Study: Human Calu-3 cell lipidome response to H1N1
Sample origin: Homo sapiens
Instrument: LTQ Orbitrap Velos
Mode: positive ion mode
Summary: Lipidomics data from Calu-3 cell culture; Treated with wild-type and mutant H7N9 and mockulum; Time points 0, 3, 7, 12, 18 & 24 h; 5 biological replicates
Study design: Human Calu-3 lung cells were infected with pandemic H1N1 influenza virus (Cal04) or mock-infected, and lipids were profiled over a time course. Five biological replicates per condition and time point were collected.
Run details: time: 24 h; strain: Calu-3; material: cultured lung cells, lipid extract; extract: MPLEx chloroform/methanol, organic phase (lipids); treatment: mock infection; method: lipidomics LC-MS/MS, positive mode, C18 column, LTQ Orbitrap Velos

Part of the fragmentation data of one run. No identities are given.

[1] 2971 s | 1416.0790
(124.9998, 4%)
(184.0730, 100%)
(185.0767, 23%)
(186.0773, 12%)

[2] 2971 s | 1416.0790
(706.5720, 31%)
(707.5710, 76%)
(708.6006, 100%)
(709.5856, 69%)
(710.6464, 22%)
(721.6924, 9%)
(722.5902, 17%)
(723.5925, 10%)
(891.7236, 9%)
(892.6970, 6%)
(1357.1418, 5%)

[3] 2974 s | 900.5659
(183.9833, 64%)
(283.0374, 100%)
(396.1232, 15%)
(502.4405, 14%)
(595.3296, 13%)
(616.6597, 21%)
(618.6488, 42%)
(639.6517, 17%)
(640.6305, 99%)
(644.6534, 15%)
(658.7828, 31%)
(706.3755, 22%)
(713.6371, 32%)
(715.4821, 84%)
(716.6954, 16%)
(717.7274, 23%)
(730.5342, 14%)
(757.6660, 18%)
(758.4640, 21%)
(772.1105, 14%)
(787.2958, 14%)
(813.5731, 48%)
(840.5173, 17%)
(841.7319, 57%)
(846.7970, 16%)
(857.9028, 16%)
(882.5356, 94%)
(883.6237, 59%)

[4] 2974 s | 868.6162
(253.0460, 9%)
(331.3256, 5%)
(431.2661, 9%)
(478.5146, 12%)
(484.4817, 7%)
(489.2877, 15%)
(534.4672, 6%)
(541.2087, 27%)
(611.8607, 16%)
(685.5146, 100%)
(686.5452, 7%)
(711.5177, 22%)
(743.6545, 13%)
(744.7139, 28%)
(770.6212, 28%)
(791.8521, 7%)
(795.0592, 7%)
(839.6167, 14%)
(850.4279, 28%)

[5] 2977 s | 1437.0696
(706.5452, 100%)
(707.6288, 50%)
(708.6719, 4%)
(720.6736, 15%)
(721.6019, 8%)
(730.5364, 47%)
(731.6151, 52%)
(732.5975, 76%)
(744.6884, 7%)
(745.6364, 4%)
(746.6680, 12%)
(889.7046, 10%)
(890.7487, 15%)
(917.7244, 5%)
(1378.1234, 12%)

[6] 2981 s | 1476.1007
(706.6134, 85%)
(720.6019, 12%)
(732.7026, 5%)
(744.6071, 5%)
(769.7479, 5%)
(770.6302, 100%)
(784.6555, 17%)
(889.6986, 5%)
(953.6948, 7%)
(1417.2822, 6%)

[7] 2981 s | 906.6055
(429.1620, 18%)
(448.3085, 13%)
(453.3824, 14%)
(461.2755, 9%)
(500.4783, 12%)
(502.4068, 10%)
(528.3207, 18%)
(534.4607, 12%)
(575.6334, 8%)
(592.6376, 7%)
(624.4624, 17%)
(626.2142, 19%)
(654.6542, 8%)
(708.1340, 8%)
(728.5520, 22%)
(750.5660, 20%)
(755.5378, 15%)
(804.1345, 15%)
(817.7686, 11%)
(834.7118, 21%)
(846.5654, 90%)
(847.7339, 100%)
(848.6780, 30%)
(851.9198, 8%)
(867.8756, 19%)
(887.6589, 24%)
(888.6367, 20%)
(889.6172, 13%)

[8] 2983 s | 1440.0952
(706.5915, 75%)
(707.5728, 90%)
(708.5566, 21%)
(720.5909, 11%)
(721.6888, 11%)
(732.6085, 74%)
(733.5704, 100%)
(734.5612, 33%)
(746.5565, 12%)
(747.5798, 15%)
(889.7050, 5%)
(890.6498, 6%)
(916.6163, 5%)
(1380.0963, 6%)
(1381.0830, 5%)

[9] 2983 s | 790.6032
(184.0565, 100%)
(186.0376, 15%)
(434.1073, 6%)
(460.5249, 7%)
(486.4690, 5%)
(504.4092, 4%)
(526.3867, 5%)
(591.5453, 8%)
(605.7076, 25%)
(610.8523, 7%)
(649.6335, 9%)
(668.4169, 7%)
(692.5304, 50%)
(731.6127, 23%)
(732.5922, 5%)
(747.6409, 7%)
(767.1006, 5%)
(772.8834, 24%)

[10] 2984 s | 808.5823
(184.1115, 100%)
(185.0244, 22%)
(482.3539, 6%)
(621.4971, 5%)
(628.6530, 22%)
(629.5963, 9%)
(644.9531, 6%)
(646.6582, 20%)
(666.4473, 5%)
(689.6189, 8%)
(710.5277, 10%)
(749.4144, 11%)
(750.4800, 7%)

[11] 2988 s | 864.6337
(184.1503, 15%)
(387.0984, 8%)
(504.4947, 12%)
(540.4235, 11%)
(543.3014, 6%)
(556.2549, 25%)
(565.2784, 17%)
(599.5927, 14%)
(662.9759, 12%)
(679.6377, 17%)
(690.6750, 24%)
(733.7803, 13%)
(758.4510, 16%)
(768.5775, 28%)
(776.4832, 5%)
(793.6078, 10%)
(804.4670, 11%)
(805.8286, 41%)
(808.5135, 17%)
(809.5991, 9%)
(820.6864, 4%)
(846.7181, 100%)
(847.6201, 27%)

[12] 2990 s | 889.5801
(282.9381, 44%)
(284.0563, 31%)
(285.0859, 35%)
(300.0411, 5%)
(367.0534, 9%)
(443.0527, 13%)
(475.1361, 10%)
(563.4445, 16%)
(575.2954, 6%)
(606.7131, 16%)
(608.3804, 14%)
(627.4749, 9%)
(629.6589, 100%)
(631.3937, 9%)
(632.3650, 7%)
(633.4791, 6%)
(660.4592, 14%)
(661.3318, 9%)
(706.5444, 20%)
(723.5687, 6%)
(728.5422, 9%)
(742.5693, 5%)
(754.6487, 11%)
(759.5602, 10%)
(778.6252, 20%)
(830.8536, 18%)
(871.7069, 37%)
(872.8228, 9%)

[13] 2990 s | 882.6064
(184.0341, 43%)
(269.2330, 31%)
(496.3819, 25%)
(502.2661, 9%)
(510.9924, 18%)
(540.5612, 33%)
(553.3075, 10%)
(558.3386, 58%)
(572.4170, 19%)
(600.5192, 38%)
(699.3723, 75%)
(794.6074, 14%)
(803.2666, 33%)
(821.7137, 30%)
(822.7012, 100%)
(823.4960, 80%)
(824.8660, 49%)
(846.8687, 26%)
(851.4366, 25%)
(864.4608, 79%)
(870.4683, 7%)

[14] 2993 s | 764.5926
(184.0730, 100%)
(339.2889, 12%)
(623.5018, 17%)
(666.4588, 25%)

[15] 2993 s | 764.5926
(183.9804, 9%)
(579.5253, 5%)
(623.5445, 100%)
(666.4786, 35%)
(706.5619, 13%)

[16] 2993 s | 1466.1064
(732.6573, 95%)
(733.6122, 100%)
(734.5875, 23%)
(746.5829, 13%)
(747.5974, 15%)
(915.6383, 5%)
(916.6302, 8%)

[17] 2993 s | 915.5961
(104.1070, 5%)
(139.9395, 4%)
(145.0992, 5%)
(184.0729, 100%)
(193.1215, 5%)
(210.0889, 4%)
(211.1681, 4%)
(215.9603, 4%)
(217.1956, 5%)
(229.1956, 5%)
(297.2564, 12%)
(307.8365, 4%)
(315.2687, 25%)
(341.3046, 30%)
(371.2943, 34%)
(389.7240, 4%)
(400.2437, 4%)
(460.4603, 4%)
(534.6638, 4%)
(555.5767, 5%)
(588.0239, 5%)
(655.5662, 23%)
(673.6934, 5%)
(680.3632, 5%)
(846.1486, 5%)

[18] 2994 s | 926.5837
(264.1308, 22%)
(283.0873, 100%)
(341.2293, 33%)
(398.1846, 35%)
(401.3622, 42%)
(459.3473, 29%)
(547.1884, 36%)
(551.4360, 22%)
(565.2275, 24%)
(567.5875, 40%)
(584.7431, 56%)
(587.5890, 48%)
(621.3600, 57%)
(627.2867, 31%)
(643.3975, 28%)
(645.5069, 24%)
(667.5614, 20%)
(679.6007, 31%)
(704.4784, 34%)
(765.5748, 32%)
(782.9514, 24%)
(835.8186, 38%)
(838.1052, 18%)
(865.7179, 24%)
(883.3331, 25%)
(894.4861, 20%)
(907.8091, 38%)
(908.6748, 49%)

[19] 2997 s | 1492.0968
(706.6667, 15%)
(707.7003, 12%)
(708.6395, 6%)
(732.5728, 100%)
(733.5779, 44%)
(734.6849, 28%)
(735.6389, 15%)
(746.7101, 10%)
(748.5994, 7%)
(756.8895, 8%)
(757.7043, 25%)
(758.6484, 57%)
(759.6522, 44%)
(760.6131, 94%)
(773.7753, 5%)
(774.6322, 10%)
(783.2495, 20%)
(784.7401, 16%)
(785.6632, 5%)
(1432.0823, 8%)
(1433.1191, 13%)

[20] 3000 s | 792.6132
(183.9972, 36%)
(605.6898, 6%)
(607.6694, 12%)
(609.5183, 28%)
(610.4677, 4%)
(651.5801, 9%)
(694.4474, 13%)
(733.4812, 100%)
(734.6427, 10%)
(774.6534, 7%)

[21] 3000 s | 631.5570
(271.3014, 5%)
(272.1785, 7%)
(341.2800, 53%)
(342.3050, 100%)
(343.3131, 65%)
(631.5644, 19%)

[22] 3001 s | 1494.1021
(476.1383, 4%)
(547.8105, 4%)
(732.7450, 83%)
(733.5676, 86%)
(734.8190, 28%)
(746.7644, 20%)
(747.6866, 18%)
(748.6835, 8%)
(754.5146, 7%)
(759.6626, 11%)
(760.7012, 82%)
(761.5948, 100%)
(762.5790, 55%)
(774.5863, 17%)
(775.7268, 13%)
(776.6989, 12%)
(786.9379, 6%)
(787.6170, 5%)
(788.7341, 10%)
(792.5536, 5%)
(802.6177, 5%)
(915.6815, 7%)
(917.7971, 6%)
(1121.3256, 5%)
(1127.3928, 14%)
(1434.2303, 8%)

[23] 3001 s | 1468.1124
(124.9998, 5%)
(184.0731, 100%)
(185.0768, 20%)
(186.0776, 10%)

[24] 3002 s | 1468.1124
(732.5613, 31%)
(733.5969, 83%)
(734.5906, 100%)
(735.5894, 57%)
(736.6306, 19%)
(746.6451, 6%)
(747.5912, 13%)
(748.5759, 17%)
(749.6301, 10%)
(750.6567, 4%)
(916.6659, 5%)
(917.6515, 6%)
(918.7294, 5%)
(1409.1699, 7%)

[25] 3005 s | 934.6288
(227.2680, 15%)
(286.9594, 21%)
(308.1459, 5%)
(357.1083, 6%)
(450.1678, 25%)
(505.5688, 16%)
(551.5359, 10%)
(594.4226, 17%)
(595.3287, 10%)
(603.1990, 14%)
(616.1040, 6%)
(629.6726, 100%)
(690.4406, 15%)
(705.5798, 4%)
(739.6035, 9%)
(746.7185, 20%)
(756.8822, 12%)
(794.8682, 26%)
(813.1145, 18%)
(874.6260, 30%)
(876.6405, 13%)
(891.4869, 23%)
(898.6410, 9%)
(916.6836, 51%)
(917.5413, 35%)

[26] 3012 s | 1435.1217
(702.6146, 6%)
(703.5837, 73%)
(717.6957, 7%)
(732.6051, 78%)
(733.5078, 5%)
(746.6637, 10%)
(915.6167, 100%)

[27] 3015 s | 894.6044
(310.0045, 7%)
(403.2494, 14%)
(576.3562, 12%)
(614.6947, 42%)
(666.2332, 11%)
(711.6179, 100%)
(754.5148, 14%)
(776.1248, 8%)
(820.0850, 34%)
(834.5308, 15%)
(835.8617, 13%)
(858.7446, 5%)
(864.9578, 12%)
(877.5994, 25%)

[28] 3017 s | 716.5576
(183.9502, 100%)
(376.1186, 7%)
(599.6619, 7%)
(681.0050, 4%)
(716.5609, 46%)

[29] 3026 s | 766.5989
(184.0095, 100%)
(184.9601, 7%)
(345.1602, 5%)
(583.6354, 7%)
(668.4617, 53%)
(707.5452, 10%)
(722.4302, 7%)
(748.6635, 16%)
(757.7018, 4%)

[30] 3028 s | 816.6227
(184.1058, 100%)
(387.3564, 11%)
(478.1651, 15%)
(510.5013, 7%)
(552.2208, 16%)
(576.2149, 36%)
(718.5792, 37%)
(756.6957, 16%)
(759.0983, 20%)
(768.6599, 16%)
(798.8922, 58%)
(801.6799, 19%)
